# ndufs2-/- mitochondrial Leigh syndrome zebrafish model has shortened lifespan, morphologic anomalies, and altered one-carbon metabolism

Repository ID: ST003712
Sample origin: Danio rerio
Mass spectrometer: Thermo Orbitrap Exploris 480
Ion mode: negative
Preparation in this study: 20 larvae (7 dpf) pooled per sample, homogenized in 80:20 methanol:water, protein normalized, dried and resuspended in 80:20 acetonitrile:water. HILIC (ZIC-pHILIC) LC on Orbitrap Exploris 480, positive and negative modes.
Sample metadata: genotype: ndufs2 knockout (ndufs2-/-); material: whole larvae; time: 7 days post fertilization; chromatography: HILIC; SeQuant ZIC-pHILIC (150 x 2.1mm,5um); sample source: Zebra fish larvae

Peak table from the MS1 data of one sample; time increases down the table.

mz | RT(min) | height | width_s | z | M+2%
513.290 | 1.16 | 2.1e6 | 24 | 1 | -
812.547 | 1.16 | 1.7e6 | 32 | - | -
446.259 | 1.16 | 1.6e6 | 23 | 1 | -
782.500 | 1.16 | 1.4e6 | 20 | - | -
227.202 | 1.16 | 1.1e6 | 23 | - | -
376.217 | 1.16 | 1.0e6 | 20 | - | -
265.076 | 1.16 | 9.4e5 | 10 | - | -
483.274 | 1.16 | 8.9e5 | 23 | - | -
724.489 | 1.16 | 7.4e5 | 29 | - | -
816.578 | 1.16 | 7.1e5 | 33 | - | -
239.093 | 1.16 | 6.9e5 | 17 | - | -
302.144 | 1.16 | 6.7e5 | 10 | - | -
834.557 | 1.16 | 6.3e5 | 7 | - | -
420.243 | 1.16 | 5.4e5 | 21 | - | -
406.228 | 1.16 | 5.2e5 | 21 | - | -
745.572 | 1.16 | 5.2e5 | 29 | - | -
511.275 | 1.16 | 5.1e5 | 29 | - | -
269.140 | 1.16 | 5.0e5 | 14 | - | -
866.558 | 1.16 | 4.6e5 | 14 | - | -
239.130 | 1.16 | 4.6e5 | 37 | - | -
847.536 | 1.16 | 4.6e5 | 20 | - | -
759.503 | 1.16 | 4.3e5 | 27 | - | -
300.128 | 1.16 | 4.2e5 | 11 | - | -
92.950 | 1.16 | 4.0e5 | 21 | - | -
730.505 | 1.16 | 3.8e5 | 20 | - | -
838.542 | 1.16 | 3.7e5 | 14 | - | -
831.505 | 1.16 | 3.6e5 | 7 | - | -
402.233 | 1.16 | 3.4e5 | 13 | - | -
392.248 | 1.16 | 3.3e5 | 17 | - | -
822.521 | 1.16 | 2.9e5 | 16 | - | -
814.563 | 1.16 | 2.7e5 | 13 | - | -
297.148 | 1.18 | 1.9e6 | 11 | - | -
350.201 | 1.18 | 1.7e6 | 19 | - | -
316.123 | 1.18 | 7.3e5 | 22 | - | -
301.628 | 1.18 | 5.5e5 | 23 | - | -
185.155 | 1.18 | 4.5e5 | 10 | - | -
466.228 | 1.18 | 3.6e5 | 7 | - | -
162.983 | 1.18 | 3.2e5 | 14 | - | -
302.108 | 1.20 | 5.5e5 | 13 | - | -
385.179 | 1.20 | 5.2e5 | 20 | - | -
376.181 | 1.20 | 4.8e5 | 22 | - | -
287.187 | 1.20 | 4.2e5 | 14 | - | -
426.196 | 1.20 | 3.9e5 | 13 | - | -
264.128 | 1.23 | 1.8e6 | 13 | - | -
274.113 | 1.23 | 1.7e6 | 13 | - | -
136.943 | 1.23 | 1.6e6 | 23 | - | -
276.128 | 1.23 | 1.6e6 | 13 | - | -
360.186 | 1.23 | 1.1e6 | 17 | - | -
370.170 | 1.23 | 7.2e5 | 17 | - | -
860.539 | 1.25 | 8.3e5 | 11 | - | -
241.218 | 1.25 | 6.9e5 | 29 | - | -
442.228 | 1.25 | 6.3e5 | 20 | - | -
347.173 | 1.25 | 4.8e5 | 14 | - | -
227.166 | 1.25 | 4.0e5 | 16 | - | -
241.182 | 1.25 | 3.4e5 | 11 | - | -
723.518 | 1.25 | 3.2e5 | 13 | - | -
351.205 | 1.25 | 2.8e5 | 7 | - | -
368.131 | 1.27 | 1.4e6 | 13 | - | -
758.500 | 1.27 | 1.0e6 | 31 | - | -
236.106 | 1.27 | 8.0e5 | 22 | - | -
414.196 | 1.27 | 6.8e5 | 13 | - | -
221.155 | 1.27 | 4.3e5 | 24 | - | -
370.128 | 1.27 | 4.1e5 | 12 | - | -
820.600 | 1.27 | 3.5e5 | 17 | - | -
762.587 | 1.27 | 3.3e5 | 20 | - | -
758.536 | 1.27 | 3.3e5 | 9 | - | -
800.566 | 1.27 | 2.8e5 | 7 | - | -
94.981 | 1.30 | 8.6e5 | 20 | - | -
344.118 | 1.30 | 4.5e5 | 10 | - | -
129.056 | 1.32 | 1.9e6 | 7 | - | -
213.150 | 1.32 | 1.0e6 | 12 | - | -
744.568 | 1.32 | 1.0e6 | 32 | - | -
309.172 | 1.32 | 7.6e5 | 39 | - | -
494.872 | 1.32 | 4.2e5 | 6 | - | -
243.197 | 1.32 | 4.2e5 | 14 | - | -
211.135 | 1.32 | 4.1e5 | 26 | - | -
183.005 | 1.32 | 3.9e5 | 7 | - | -
737.539 | 1.32 | 3.9e5 | 24 | - | -
404.212 | 1.32 | 3.7e5 | 29 | - | -
190.108 | 1.32 | 3.6e5 | 6 | - | -
98.967 | 1.32 | 3.6e5 | 34 | - | -
243.161 | 1.32 | 2.5e5 | 12 | - | -
253.145 | 1.35 | 1.8e6 | 12 | 1 | -
360.149 | 1.35 | 1.8e6 | 29 | - | -
440.212 | 1.35 | 1.8e6 | 19 | 1 | -
376.144 | 1.35 | 1.4e6 | 12 | - | -
537.332 | 1.35 | 1.4e6 | 33 | - | -
787.535 | 1.35 | 1.4e6 | 27 | - | -
392.212 | 1.35 | 1.2e6 | 14 | - | -
396.155 | 1.35 | 1.1e6 | 10 | - | -
209.155 | 1.35 | 1.1e6 | 10 | - | -
527.270 | 1.35 | 1.0e6 | 24 | - | -
378.196 | 1.35 | 9.7e5 | 23 | - | -
350.176 | 1.35 | 9.7e5 | 26 | - | -
748.532 | 1.35 | 9.6e5 | 17 | - | -
248.582 | 1.35 | 9.5e5 | 13 | - | -
199.135 | 1.35 | 9.0e5 | 9 | - | -
484.239 | 1.35 | 8.4e5 | 19 | - | -
394.228 | 1.35 | 7.7e5 | 19 | - | -
761.583 | 1.35 | 6.8e5 | 32 | - | -
304.123 | 1.35 | 6.7e5 | 24 | - | -
565.364 | 1.35 | 6.0e5 | 13 | - | -
875.594 | 1.35 | 5.3e5 | 22 | - | -
501.290 | 1.35 | 4.4e5 | 22 | - | -
416.212 | 1.35 | 4.3e5 | 16 | - | -
360.178 | 1.35 | 4.1e5 | 9 | - | -
398.152 | 1.35 | 4.1e5 | 12 | - | -
305.216 | 1.35 | 3.7e5 | 50 | - | -
543.301 | 1.35 | 3.6e5 | 16 | - | -
686.515 | 1.35 | 3.4e5 | 22 | - | -
289.203 | 1.35 | 3.4e5 | 9 | - | -
271.156 | 1.35 | 3.3e5 | 10 | - | -
406.191 | 1.35 | 3.3e5 | 9 | - | -
273.172 | 1.35 | 3.1e5 | 12 | - | -
260.097 | 1.35 | 2.6e5 | 12 | - | -
390.196 | 1.37 | 1.6e6 | 14 | 1 | -
362.129 | 1.37 | 1.0e6 | 20 | - | -
332.118 | 1.37 | 8.7e5 | 24 | - | -
332.155 | 1.37 | 8.2e5 | 20 | - | -
241.145 | 1.37 | 7.7e5 | 13 | - | -
485.241 | 1.37 | 6.4e5 | 20 | - | -
208.073 | 1.37 | 5.7e5 | 12 | - | -
291.201 | 1.37 | 5.6e5 | 30 | - | -
270.081 | 1.37 | 4.9e5 | 7 | - | -
149.995 | 1.37 | 4.7e5 | 69 | - | -
167.072 | 1.37 | 4.6e5 | 7 | - | -
417.250 | 1.37 | 4.4e5 | 11 | - | -
392.176 | 1.37 | 3.9e5 | 13 | - | -
283.156 | 1.37 | 3.8e5 | 7 | - | -
300.620 | 1.37 | 3.5e5 | 14 | - | -
408.243 | 1.37 | 3.3e5 | 14 | - | -
129.020 | 1.37 | 2.8e5 | 14 | - | -
173.119 | 1.40 | 1.9e6 | 9 | - | -
236.060 | 1.40 | 8.2e5 | 7 | - | -
155.108 | 1.40 | 5.1e5 | 10 | - | -
183.103 | 1.40 | 3.7e5 | 12 | - | -
248.974 | 1.42 | 1.8e6 | 53 | - | -
135.020 | 1.42 | 4.3e5 | 11 | - | -
456.207 | 1.47 | 6.1e5 | 19 | - | -
246.081 | 1.47 | 6.0e5 | 19 | - | -
384.150 | 1.47 | 5.4e5 | 13 | - | -
203.129 | 1.47 | 4.5e5 | 11 | - | -
88.004 | 1.47 | 3.8e5 | 39 | - | -
503.209 | 1.49 | 2.2e6 | 23 | 1 | -
583.348 | 1.49 | 1.9e6 | 14 | 1 | -
498.291 | 1.49 | 1.9e6 | 6 | - | -
464.316 | 1.49 | 1.7e6 | 23 | - | -
136.943 | 1.49 | 1.7e6 | 20 | - | -
214.989 | 1.49 | 1.6e6 | 7 | - | -
179.036 | 1.49 | 1.4e6 | 6 | - | -
1012.619 | 1.49 | 1.1e6 | 11 | - | -
239.033 | 1.49 | 1.0e6 | 7 | - | -
517.302 | 1.49 | 9.1e5 | 7 | - | -
508.342 | 1.49 | 9.1e5 | 24 | - | -
458.223 | 1.49 | 9.0e5 | 19 | - | -
701.360 | 1.49 | 6.6e5 | 10 | - | -
530.303 | 1.49 | 5.6e5 | 16 | - | -
99.009 | 1.49 | 3.9e5 | 40 | - | -
577.376 | 1.49 | 3.4e5 | 17 | - | -
494.326 | 1.49 | 3.4e5 | 20 | - | -
524.280 | 1.51 | 1.9e6 | 23 | 1 | -
132.826 | 1.51 | 1.3e6 | 11 | - | -
325.203 | 1.51 | 1.3e6 | 10 | - | -
227.130 | 1.51 | 1.3e6 | 11 | - | -
149.001 | 1.51 | 1.2e6 | 7 | - | -
281.177 | 1.51 | 1.0e6 | 11 | - | -
222.018 | 1.51 | 1.0e6 | 9 | - | -
654.385 | 1.51 | 9.2e5 | 14 | - | -
366.196 | 1.51 | 8.4e5 | 13 | - | -
315.608 | 1.51 | 8.3e5 | 10 | - | -
380.212 | 1.51 | 8.2e5 | 10 | - | -
297.135 | 1.51 | 8.0e5 | 16 | - | -
114.937 | 1.51 | 7.7e5 | 10 | - | -
386.165 | 1.51 | 7.4e5 | 20 | - | -
320.118 | 1.51 | 6.9e5 | 11 | - | -
213.023 | 1.51 | 6.9e5 | 6 | - | -
273.135 | 1.51 | 6.7e5 | 19 | - | -
329.234 | 1.51 | 6.2e5 | 16 | - | -
132.825 | 1.51 | 6.2e5 | 10 | - | -
432.207 | 1.51 | 5.8e5 | 11 | - | -
582.379 | 1.51 | 5.3e5 | 16 | - | -
408.207 | 1.51 | 5.3e5 | 11 | - | -
350.678 | 1.51 | 5.0e5 | 19 | - | -
335.137 | 1.51 | 4.8e5 | 10 | - | -
172.958 | 1.51 | 4.4e5 | 10 | - | -
245.177 | 1.51 | 3.8e5 | 10 | - | -
295.112 | 1.51 | 3.8e5 | 7 | - | -
162.983 | 1.51 | 3.8e5 | 11 | - | -
340.141 | 1.51 | 3.3e5 | 10 | - | -
463.266 | 1.51 | 3.3e5 | 6 | - | -
169.099 | 1.51 | 3.1e5 | 10 | - | -
450.300 | 1.51 | 2.4e5 | 10 | - | -
159.103 | 1.54 | 1.8e6 | 11 | - | -
165.020 | 1.54 | 1.5e6 | 10 | - | -
249.580 | 1.54 | 1.1e6 | 6 | - | -
403.235 | 1.54 | 8.1e5 | 11 | - | -
113.000 | 1.54 | 4.5e5 | 7 | - | -
256.086 | 1.54 | 4.2e5 | 9 | - | -
182.989 | 1.54 | 3.5e5 | 62 | - | -
445.246 | 1.54 | 2.2e5 | 11 | - | -
241.574 | 1.56 | 2.1e6 | 6 | - | -
185.119 | 1.56 | 1.3e6 | 7 | - | -
115.040 | 1.56 | 1.3e6 | 9 | - | -
280.123 | 1.56 | 9.7e5 | 7 | - | -
177.093 | 1.56 | 8.4e5 | 10 | - | -
271.120 | 1.56 | 5.2e5 | 13 | - | -
211.098 | 1.56 | 5.1e5 | 11 | - | -
462.255 | 1.56 | 3.7e5 | 27 | - | -
102.010 | 1.56 | 3.5e5 | 23 | - | -
262.096 | 1.58 | 1.4e6 | 11 | 2 | -
329.191 | 1.58 | 9.5e5 | 7 | - | -
163.077 | 1.58 | 9.3e5 | 9 | - | -
216.088 | 1.58 | 9.1e5 | 7 | - | -
1026.635 | 1.58 | 7.0e5 | 11 | - | -
287.151 | 1.58 | 4.2e5 | 10 | - | -
491.230 | 1.58 | 3.1e5 | 9 | - | -
201.114 | 1.61 | 2.2e6 | 9 | - | -
265.581 | 1.61 | 2.0e6 | 6 | - | -
364.144 | 1.61 | 1.7e6 | 10 | - | -
378.160 | 1.61 | 1.5e6 | 7 | - | -
352.181 | 1.61 | 1.4e6 | 11 | - | -
243.125 | 1.61 | 1.4e6 | 11 | - | -
328.163 | 1.61 | 1.2e6 | 9 | - | -
643.291 | 1.61 | 1.1e6 | 10 | - | -
229.109 | 1.61 | 1.0e6 | 6 | - | -
285.127 | 1.61 | 9.8e5 | 7 | - | -
552.332 | 1.61 | 9.6e5 | 13 | - | -
309.626 | 1.61 | 9.3e5 | 4 | - | -
1152.713 | 1.61 | 9.0e5 | 6 | - | -
395.245 | 1.61 | 8.9e5 | 7 | - | -
405.251 | 1.61 | 8.7e5 | 6 | - | -
351.186 | 1.61 | 8.0e5 | 6 | - | -
431.230 | 1.61 | 7.5e5 | 10 | - | -
617.275 | 1.61 | 7.3e5 | 10 | - | -
257.140 | 1.61 | 7.2e5 | 10 | - | -
259.119 | 1.61 | 6.6e5 | 7 | - | -
114.937 | 1.61 | 6.5e5 | 7 | - | -
522.285 | 1.61 | 6.5e5 | 7 | - | -
570.285 | 1.61 | 6.3e5 | 10 | - | -
257.104 | 1.61 | 6.0e5 | 7 | - | -
201.150 | 1.61 | 6.0e5 | 14 | - | -
500.234 | 1.61 | 5.6e5 | 10 | - | -
657.333 | 1.61 | 5.4e5 | 7 | - | -
330.103 | 1.61 | 5.3e5 | 7 | - | -
358.173 | 1.61 | 5.3e5 | 14 | - | -
465.319 | 1.61 | 5.1e5 | 26 | - | -
419.266 | 1.61 | 5.1e5 | 9 | - | -
690.262 | 1.61 | 4.9e5 | 9 | - | -
301.203 | 1.61 | 4.9e5 | 6 | - | -
474.218 | 1.61 | 4.4e5 | 6 | - | -
489.272 | 1.61 | 4.4e5 | 10 | - | -
538.316 | 1.61 | 3.6e5 | 11 | - | -
367.213 | 1.61 | 3.4e5 | 9 | - | -
199.062 | 1.61 | 3.2e5 | 9 | - | -
334.134 | 1.63 | 2.2e6 | 13 | - | -
187.098 | 1.63 | 2.1e6 | 7 | - | -
545.280 | 1.63 | 2.1e6 | 11 | 1 | -
213.114 | 1.63 | 1.9e6 | 7 | - | -
496.269 | 1.63 | 1.9e6 | 7 | 1 | -
619.291 | 1.63 | 1.8e6 | 9 | - | -
571.290 | 1.63 | 1.5e6 | 7 | - | -
478.295 | 1.63 | 1.5e6 | 16 | 1 | -
243.172 | 1.63 | 1.5e6 | 4 | - | -
404.176 | 1.63 | 1.4e6 | 6 | - | -
299.187 | 1.63 | 1.4e6 | 6 | 1 | -
477.251 | 1.63 | 1.4e6 | 13 | - | -
466.295 | 1.63 | 1.3e6 | 14 | - | -
403.198 | 1.63 | 1.2e6 | 6 | - | -
277.157 | 1.63 | 1.2e6 | 7 | - | -
437.269 | 1.63 | 1.2e6 | 7 | - | -
189.114 | 1.63 | 1.2e6 | 9 | - | -
215.093 | 1.63 | 1.2e6 | 6 | - | -
280.123 | 1.63 | 9.7e5 | 6 | - | -
483.153 | 1.63 | 7.7e5 | 7 | - | -
476.280 | 1.63 | 7.5e5 | 14 | - | -
155.036 | 1.63 | 7.0e5 | 4 | - | -
226.777 | 1.63 | 6.7e5 | 16 | - | -
318.103 | 1.63 | 6.6e5 | 11 | - | -
480.275 | 1.63 | 6.6e5 | 7 | - | -
250.076 | 1.63 | 6.3e5 | 7 | - | -
417.214 | 1.63 | 6.2e5 | 6 | - | -
336.161 | 1.63 | 6.1e5 | 4 | - | -
406.192 | 1.63 | 5.8e5 | 7 | - | -
227.093 | 1.63 | 5.8e5 | 11 | - | -
225.114 | 1.63 | 5.8e5 | 9 | - | -
438.300 | 1.63 | 5.3e5 | 9 | - | -
213.078 | 1.63 | 5.2e5 | 14 | - | -
255.125 | 1.63 | 5.1e5 | 14 | - | -
237.125 | 1.63 | 5.1e5 | 9 | - | -
409.237 | 1.63 | 4.9e5 | 10 | - | -
215.129 | 1.63 | 4.8e5 | 29 | - | -
613.304 | 1.63 | 4.8e5 | 13 | - | -
401.219 | 1.63 | 4.6e5 | 9 | - | -
609.366 | 1.63 | 3.7e5 | 10 | - | -
433.246 | 1.63 | 3.3e5 | 9 | - | -
393.229 | 1.63 | 3.1e5 | 9 | - | -
333.175 | 1.66 | 2.2e6 | 4 | - | -
187.135 | 1.66 | 2.2e6 | 6 | - | -
229.156 | 1.66 | 2.0e6 | 4 | - | -
204.125 | 1.66 | 2.0e6 | 4 | - | -
333.113 | 1.66 | 1.2e6 | 14 | - | -
162.024 | 1.66 | 1.1e6 | 9 | - | -
203.130 | 1.66 | 9.9e5 | 4 | - | -
389.183 | 1.66 | 9.6e5 | 9 | - | -
465.146 | 1.66 | 9.6e5 | 7 | - | -
229.145 | 1.66 | 8.9e5 | 10 | - | -
397.188 | 1.66 | 8.7e5 | 7 | - | -
297.172 | 1.66 | 8.3e5 | 11 | - | -
183.103 | 1.66 | 8.3e5 | 10 | - | -
197.083 | 1.66 | 8.0e5 | 9 | - | -
271.156 | 1.66 | 8.0e5 | 9 | - | -
245.140 | 1.66 | 7.6e5 | 13 | - | -
231.124 | 1.66 | 7.4e5 | 11 | - | -
343.213 | 1.66 | 7.3e5 | 6 | - | -
155.108 | 1.66 | 7.0e5 | 6 | - | -
308.118 | 1.66 | 6.6e5 | 7 | - | -
211.060 | 1.66 | 6.6e5 | 10 | - | -
411.240 | 1.66 | 5.1e5 | 4 | - | -
341.198 | 1.66 | 4.7e5 | 6 | - | -
369.229 | 1.66 | 4.7e5 | 9 | - | -
506.260 | 1.66 | 4.6e5 | 6 | - | -
169.088 | 1.66 | 4.4e5 | 16 | - | -
169.015 | 1.66 | 3.3e5 | 20 | - | -
554.348 | 1.68 | 1.2e6 | 16 | 1 | -
273.129 | 1.68 | 5.5e5 | 4 | - | -
519.261 | 1.68 | 4.6e5 | 6 | - | -
538.336 | 1.68 | 4.2e5 | 34 | - | -
582.379 | 1.68 | 2.8e5 | 10 | - | -
272.061 | 1.70 | 6.0e5 | 9 | - | -
236.094 | 1.70 | 5.7e5 | 6 | - | -
282.081 | 1.70 | 5.6e5 | 10 | - | -
228.034 | 1.70 | 3.7e5 | 10 | - | -
284.090 | 1.70 | 3.2e5 | 11 | - | -
301.105 | 1.70 | 3.1e5 | 11 | - | -
134.895 | 1.70 | 2.6e5 | 9 | - | -
95.025 | 1.70 | 2.5e5 | 89 | - | -
301.122 | 1.70 | 2.4e5 | 4 | - | -
318.981 | 1.70 | 2.1e5 | 167 | - | -
307.159 | 1.70 | 1.9e5 | 9 | - | -
837.539 | 1.70 | 1.9e5 | 9 | - | -
820.516 | 1.70 | 1.5e5 | 7 | - | -
135.046 | 1.73 | 1.7e6 | 10 | 1 | -
277.061 | 1.73 | 1.4e6 | 11 | - | -
206.083 | 1.73 | 5.0e5 | 10 | - | -
279.058 | 1.73 | 4.5e5 | 19 | - | -
159.067 | 1.75 | 5.9e5 | 14 | - | -
255.237 | 1.75 | 1.4e5 | 16 | - | -
311.297 | 1.80 | 2.4e5 | 99 | - | -
122.025 | 1.82 | 1.7e5 | 190 | - | -
326.271 | 1.85 | 1.5e5 | 89 | - | -
257.240 | 1.87 | 1.5e5 | 16 | - | -
160.936 | 1.92 | 1.8e5 | 40 | - | -
261.135 | 1.94 | 2.7e5 | 52 | - | -
285.271 | 1.94 | 2.2e5 | 9 | - | -
458.895 | 1.97 | 1.7e5 | 59 | - | -
115.040 | 1.99 | 1.6e6 | 6 | - | -
501.901 | 1.99 | 1.4e5 | 36 | - | -
135.020 | 2.01 | 3.2e5 | 184 | - | -
219.067 | 2.01 | 2.1e5 | 11 | - | -
285.272 | 2.04 | 2.1e5 | 10 | - | -
460.893 | 2.04 | 1.4e5 | 29 | - | -
124.041 | 2.09 | 1.8e5 | 73 | - | -
465.943 | 2.11 | 1.7e5 | 36 | - | -
821.577 | 2.18 | 2.2e5 | 13 | - | -
255.088 | 2.25 | 3.9e5 | 14 | - | -
171.030 | 2.25 | 3.3e5 | 126 | - | -
876.598 | 2.25 | 2.3e5 | 32 | - | -
840.579 | 2.25 | 2.0e5 | 40 | - | -
128.009 | 2.30 | 2.6e5 | 17 | - | -
128.036 | 2.32 | 1.9e6 | 265 | 1 | -
112.052 | 2.32 | 1.6e6 | 120 | - | -
115.042 | 2.32 | 2.7e5 | 6 | - | -
285.272 | 2.32 | 2.2e5 | 70 | - | -
807.503 | 2.32 | 2.2e5 | 19 | - | -
125.036 | 2.32 | 1.9e5 | 34 | - | -
849.580 | 2.32 | 1.8e5 | 96 | - | -
766.518 | 2.32 | 1.7e5 | 30 | - | -
737.498 | 2.32 | 1.6e5 | 79 | - | -
820.574 | 2.35 | 7.5e5 | 33 | - | -
748.531 | 2.35 | 5.6e5 | 36 | - | -
775.551 | 2.35 | 3.9e5 | 32 | - | -
866.558 | 2.35 | 3.3e5 | 23 | - | -
98.967 | 2.35 | 3.1e5 | 39 | - | -
821.548 | 2.35 | 2.8e5 | 60 | - | -
857.521 | 2.35 | 2.7e5 | 33 | 1 | -
863.567 | 2.35 | 1.7e5 | 29 | - | -
278.064 | 2.35 | 1.5e5 | 23 | - | -
814.518 | 2.35 | 1.5e5 | 59 | - | -
115.039 | 2.40 | 3.3e5 | 19 | - | -
96.970 | 2.42 | 8.5e5 | 69 | - | -
788.527 | 2.42 | 2.0e5 | 36 | - | -
777.530 | 2.42 | 1.7e5 | 30 | - | -
777.566 | 2.42 | 1.5e5 | 93 | - | -
837.540 | 2.42 | 1.5e5 | 19 | - | -
94.981 | 2.44 | 1.7e6 | 76 | - | -
117.020 | 2.44 | 8.0e5 | 276 | - | -
264.092 | 2.44 | 2.9e5 | 32 | - | -
809.519 | 2.44 | 1.6e5 | 74 | - | -
206.050 | 2.47 | 3.1e5 | 40 | - | -
127.052 | 2.47 | 1.8e5 | 46 | - | -
